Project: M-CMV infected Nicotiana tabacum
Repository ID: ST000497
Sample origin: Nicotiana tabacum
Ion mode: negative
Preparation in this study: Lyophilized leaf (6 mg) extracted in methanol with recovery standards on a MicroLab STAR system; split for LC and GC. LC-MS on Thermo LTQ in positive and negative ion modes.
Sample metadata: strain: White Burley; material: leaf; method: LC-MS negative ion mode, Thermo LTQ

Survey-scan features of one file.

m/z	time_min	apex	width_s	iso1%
994.5	0.65	2.4e3	4	-
674.9	0.65	2.4e3	5	-
606.0	0.65	2.3e3	4	-
623.9	0.65	2.3e3	8	-
735.4	0.65	2.2e3	3	-
652.8	0.65	2.1e3	5	-
881.4	0.65	2.0e3	3	-
611.8	0.65	2.0e3	3	-
690.8	0.65	2.0e3	4	-
844.7	0.65	2.0e3	4	-
645.8	0.65	2.0e3	4	-
668.9	0.65	1.9e3	3	-
686.1	0.65	1.9e3	6	-
943.5	0.65	1.9e3	3	-
813.0	0.65	1.9e3	3	-
840.1	0.65	1.9e3	3	-
804.9	0.65	1.8e3	4	-
488.9	0.65	1.7e3	6	-
748.0	0.65	1.6e3	7	-
626.9	0.65	1.6e3	9	-
970.7	0.65	1.5e3	4	-
942.6	0.65	1.4e3	2	-
499.7	0.66	4.8e3	3	-
462.7	0.66	3.7e3	3	-
152.0	0.66	2.8e3	4	-
650.9	0.66	2.1e3	5	-
662.8	0.66	2.1e3	3	-
944.7	0.66	1.9e3	2	-
680.9	0.66	1.6e3	7	-
853.7	0.66	1.6e3	4	-
803.3	0.66	1.6e3	4	-
504.9	0.66	4.0e3	5	-
345.8	0.66	3.7e3	1	-
385.9	0.66	3.6e3	4	-
797.9	0.66	3.3e3	4	-
348.0	0.66	3.3e3	5	-
548.9	0.66	3.0e3	3	-
448.0	0.66	2.9e3	4	-
763.7	0.66	2.8e3	4	-
302.1	0.66	2.6e3	9	-
470.0	0.66	2.5e3	6	-
782.0	0.66	2.4e3	4	-
873.7	0.66	2.4e3	3	-
990.8	0.66	2.3e3	3	-
754.9	0.66	2.3e3	3	-
598.0	0.66	2.1e3	5	-
727.8	0.66	2.0e3	5	-
417.9	0.66	1.7e3	3	-
665.8	0.66	1.6e3	6	-
449.0	0.67	4.6e3	4	-
510.9	0.67	4.1e3	2	-
330.2	0.67	4.1e3	4	-
587.9	0.67	4.0e3	3	-
380.1	0.67	3.8e3	2	-
556.9	0.67	3.7e3	5	-
487.9	0.67	3.5e3	3	-
415.9	0.67	3.3e3	3	38
486.8	0.67	3.2e3	5	-
595.1	0.67	3.2e3	2	-
288.1	0.67	2.8e3	4	-
628.0	0.67	2.7e3	5	-
767.7	0.67	2.7e3	4	-
621.9	0.67	2.7e3	4	-
940.4	0.67	2.6e3	3	-
558.9	0.67	2.6e3	6	-
590.0	0.67	2.5e3	3	-
432.0	0.67	2.3e3	6	-
392.0	0.67	2.2e3	10	-
953.0	0.67	2.0e3	4	-
507.9	0.67	1.9e3	4	-
736.0	0.67	1.8e3	4	-
914.8	0.67	1.7e3	3	-
672.8	0.67	1.7e3	4	-
746.0	0.67	1.3e3	4	-
269.1	0.68	5.0e3	3	-
441.9	0.68	4.6e3	2	-
230.1	0.68	4.3e3	2	-
435.0	0.68	3.8e3	3	-
629.0	0.68	3.7e3	2	-
387.0	0.68	3.1e3	7	-
344.2	0.68	3.0e3	4	-
551.0	0.68	2.9e3	4	-
308.1	0.68	2.7e3	4	-
828.3	0.68	2.6e3	3	-
317.9	0.68	2.3e3	5	-
529.9	0.68	2.2e3	3	-
578.1	0.68	2.2e3	5	-
568.0	0.68	2.0e3	3	-
879.0	0.68	2.0e3	2	-
473.1	0.68	1.9e3	3	-
525.0	0.68	1.6e3	7	-
543.9	0.68	1.3e3	5	-
174.3	0.69	5.0e3	4	-
381.1	0.69	4.9e3	5	-
528.0	0.69	4.7e3	3	-
395.1	0.69	3.7e3	4	-
388.1	0.69	3.6e3	3	-
426.1	0.69	3.5e3	4	-
272.1	0.69	3.0e3	4	-
428.0	0.69	2.7e3	3	-
598.4	0.69	2.7e3	4	-
722.4	0.69	2.7e3	4	-
427.0	0.69	2.5e3	4	-
434.1	0.69	2.0e3	3	-
106.1	0.69	1.8e3	2	-
567.2	0.69	1.8e3	3	-
394.0	0.69	1.7e3	6	-
113.1	0.69	4.8e3	3	-
396.3	0.69	4.7e3	1	-
469.0	0.69	3.7e3	2	-
418.9	0.69	3.4e3	2	-
311.2	0.69	3.1e3	3	-
389.0	0.69	3.0e3	3	30
506.9	0.69	2.5e3	5	-
498.1	0.69	2.4e3	4	-
824.0	0.69	2.4e3	3	-
398.9	0.69	2.2e3	5	-
461.9	0.69	2.2e3	2	-
584.1	0.69	1.8e3	3	-
484.0	0.69	1.6e3	3	-
613.2	0.69	1.6e3	4	-
618.2	0.69	1.5e3	3	-
614.1	0.69	1.4e3	3	-
515.9	0.69	1.2e3	5	-
440.1	0.69	1.2e3	4	-
605.1	0.69	1.1e3	5	-
324.1	0.70	4.0e3	4	-
491.1	0.70	3.5e3	3	-
241.1	0.70	3.0e3	3	-
314.4	0.70	2.7e3	2	-
170.2	0.70	2.4e3	10	-
576.1	0.70	1.8e3	2	-
481.0	0.70	1.8e3	5	-
517.0	0.70	1.7e3	2	-
458.2	0.70	1.4e3	3	-
436.1	0.70	1.3e3	4	-
510.2	0.70	1.3e3	3	-
206.1	0.70	9.9e2	4	-
466.1	0.70	9.1e2	2	-
337.1	0.71	4.1e3	4	-
207.1	0.71	3.7e3	5	-
228.1	0.71	3.1e3	4	-
278.3	0.71	2.8e3	2	-
321.1	0.71	2.3e3	5	-
265.0	0.71	1.9e3	1	-
500.1	0.71	1.9e3	5	-
573.0	0.71	1.5e3	5	-
586.0	0.71	1.2e3	4	-
430.1	0.71	1.2e3	4	-
778.1	0.71	8.7e2	3	-
347.1	0.72	1.8e3	4	-
660.3	0.72	1.4e3	3	-
585.0	0.72	1.3e3	4	-
558.1	0.72	1.2e3	4	-
196.1	0.72	1.1e3	4	-
755.7	0.72	9.7e2	3	-
408.2	0.72	9.2e2	3	-
327.0	0.72	9.0e2	5	-
319.0	0.72	2.8e3	9	-
357.0	0.72	2.6e3	3	-
155.1	0.72	2.3e3	5	-
340.1	0.72	2.0e3	6	-
271.0	0.72	1.7e3	4	-
580.1	0.72	1.4e3	7	-
465.1	0.72	1.3e3	3	-
541.0	0.72	1.2e3	5	-
463.9	0.72	1.2e3	6	-
501.0	0.72	1.2e3	5	-
523.9	0.72	1.1e3	4	-
431.0	0.72	1.0e3	3	-
109.1	0.72	9.0e2	4	-
354.1	0.73	4.2e3	3	-
120.1	0.73	3.2e3	25	-
153.1	0.73	2.9e3	3	-
356.2	0.73	2.9e3	7	-
353.1	0.73	2.3e3	7	-
200.3	0.73	1.7e3	6	-
479.9	0.73	1.4e3	4	-
194.1	0.73	1.3e3	7	-
482.2	0.73	1.1e3	3	-
156.2	0.73	1.1e3	4	-
331.0	0.73	9.6e2	5	-
616.9	0.73	9.3e2	4	-
665.0	0.73	7.8e2	4	-
139.0	0.74	1.6e3	134	-
643.9	0.74	9.9e2	3	-
638.1	0.74	9.4e2	5	-
527.1	0.74	8.4e2	6	-
636.1	0.74	7.4e2	5	-
856.4	0.74	6.0e2	4	-
553.0	0.75	4.2e3	3	-
256.9	0.75	2.9e3	8	-
172.1	0.75	2.2e3	4	-
575.0	0.75	2.2e3	2	-
418.3	0.75	2.0e3	1	-
290.1	0.75	2.0e3	6	-
633.1	0.75	1.9e3	3	-
202.0	0.75	1.8e3	8	-
536.1	0.75	1.6e3	3	-
220.2	0.75	1.6e3	5	-
